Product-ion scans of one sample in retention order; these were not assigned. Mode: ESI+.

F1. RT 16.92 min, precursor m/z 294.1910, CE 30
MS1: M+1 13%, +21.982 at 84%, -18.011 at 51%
+++ [30-100%]:
265.757 261.244 220.983 199.230

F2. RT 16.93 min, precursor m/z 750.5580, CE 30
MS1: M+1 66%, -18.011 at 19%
+++ [30-100%]:
88.112

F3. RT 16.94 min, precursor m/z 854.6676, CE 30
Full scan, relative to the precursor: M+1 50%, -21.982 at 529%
+++ [30-100%]:
854.667
+ [0-10%]:
203.996 184.073 94.964

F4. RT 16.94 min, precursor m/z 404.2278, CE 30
+++ [30-100%]:
88.112
++ [10-30%]:
391.500 221.398 171.563 154.245 110.696 74.096 59.061

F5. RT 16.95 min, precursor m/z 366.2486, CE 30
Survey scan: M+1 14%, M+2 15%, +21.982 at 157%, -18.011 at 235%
+++ [30-100%]:
191.416 67.642

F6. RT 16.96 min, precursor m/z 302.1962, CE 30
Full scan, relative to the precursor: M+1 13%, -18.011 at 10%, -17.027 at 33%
+++ [30-100%]:
248.516 219.568 109.818 91.898 66.531 58.203 56.870 53.856 51.251

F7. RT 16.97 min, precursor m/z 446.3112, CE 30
+++ [30-100%]:
102.127 88.112
++ [10-30%]:
316.103 59.060

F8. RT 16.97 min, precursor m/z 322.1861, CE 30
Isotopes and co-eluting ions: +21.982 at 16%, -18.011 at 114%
+++ [30-100%]:
148.718 88.595 82.992 72.893 71.399 60.839

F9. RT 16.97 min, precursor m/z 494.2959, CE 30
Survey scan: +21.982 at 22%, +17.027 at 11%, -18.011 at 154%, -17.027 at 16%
+++ [30-100%]:
373.288 152.101 102.128 83.903 59.060

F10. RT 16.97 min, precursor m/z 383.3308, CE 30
+++ [30-100%]:
383.332 88.112
++ [10-30%]:
349.901 101.895

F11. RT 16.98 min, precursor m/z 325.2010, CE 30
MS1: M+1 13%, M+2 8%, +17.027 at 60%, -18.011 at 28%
+++ [30-100%]:
321.549 123.080 98.570 84.949 56.805

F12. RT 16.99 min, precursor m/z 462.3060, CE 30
+++ [30-100%]:
102.128 88.112
++ [10-30%]:
273.333 99.044

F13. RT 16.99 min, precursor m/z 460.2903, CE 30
+++ [30-100%]:
383.318 159.065 119.086 102.128 88.112 59.060
++ [10-30%]:
213.820

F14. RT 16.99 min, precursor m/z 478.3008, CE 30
+++ [30-100%]:
88.112

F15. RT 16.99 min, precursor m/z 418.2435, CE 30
+++ [30-100%]:
88.112 74.097
++ [10-30%]:
189.786 102.127

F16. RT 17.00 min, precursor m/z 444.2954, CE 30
+++ [30-100%]:
102.128 88.112 86.021 59.061

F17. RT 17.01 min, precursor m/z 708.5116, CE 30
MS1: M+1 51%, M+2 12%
+++ [30-100%]:
663.451 607.387 551.330 495.266
++ [10-30%]:
496.270 439.205 88.112
+ [0-10%]:
339.230 275.116 183.868

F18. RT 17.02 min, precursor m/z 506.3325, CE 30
+++ [30-100%]:
88.112
++ [10-30%]:
426.362 400.861 196.979 88.106

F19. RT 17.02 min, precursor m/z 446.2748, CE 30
+++ [30-100%]:
88.112
++ [10-30%]:
150.543 102.127 89.580

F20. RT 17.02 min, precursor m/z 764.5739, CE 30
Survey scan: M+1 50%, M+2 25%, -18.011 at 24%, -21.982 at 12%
+++ [30-100%]:
102.127
+ [0-10%]:
490.277 199.809

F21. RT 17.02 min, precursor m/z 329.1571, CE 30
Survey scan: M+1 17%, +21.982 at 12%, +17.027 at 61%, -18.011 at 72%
+++ [30-100%]:
229.568 80.426 67.003

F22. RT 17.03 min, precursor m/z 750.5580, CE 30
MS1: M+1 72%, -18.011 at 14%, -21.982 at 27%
+++ [30-100%]:
88.112

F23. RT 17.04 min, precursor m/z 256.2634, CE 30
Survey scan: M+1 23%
+++ [30-100%]:
256.264
++ [10-30%]:
194.009 140.722 76.291 75.802 53.791 51.408

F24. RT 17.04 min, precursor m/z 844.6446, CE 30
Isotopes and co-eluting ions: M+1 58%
+++ [30-100%]:
184.073
++ [10-30%]:
772.610 212.706 211.925 182.399

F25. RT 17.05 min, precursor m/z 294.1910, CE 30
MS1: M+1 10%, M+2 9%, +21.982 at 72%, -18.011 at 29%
+++ [30-100%]:
238.003 158.108 102.652 87.341

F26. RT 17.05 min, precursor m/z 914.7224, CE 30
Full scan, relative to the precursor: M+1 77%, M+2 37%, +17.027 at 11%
+++ [30-100%]:
264.910 259.040 184.073 179.189 98.085

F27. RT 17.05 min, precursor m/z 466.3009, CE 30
+++ [30-100%]:
310.754 88.112 77.920 64.977 63.976 50.045

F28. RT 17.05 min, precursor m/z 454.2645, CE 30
+++ [30-100%]:
447.311 446.746 412.044 123.045 98.040

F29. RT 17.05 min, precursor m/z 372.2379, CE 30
+++ [30-100%]:
88.112
++ [10-30%]:
167.829 106.999 102.128

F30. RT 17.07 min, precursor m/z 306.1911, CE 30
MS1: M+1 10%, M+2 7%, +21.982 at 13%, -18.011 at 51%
+++ [30-100%]:
138.995 64.885 57.099

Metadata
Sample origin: Caenorhabditis elegans
MS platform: Thermo Orbitrap ID-X Tribrid
Material: whole worms (day 1 adults)
Method: positive mode lipidomics, C18
Genotype: osm-8(dr170) mutant
Time: day 1 adult
Medium: NGM plates with OP50, 51 mM NaCl
Run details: sample source: C.Elegans tissue
Dataset: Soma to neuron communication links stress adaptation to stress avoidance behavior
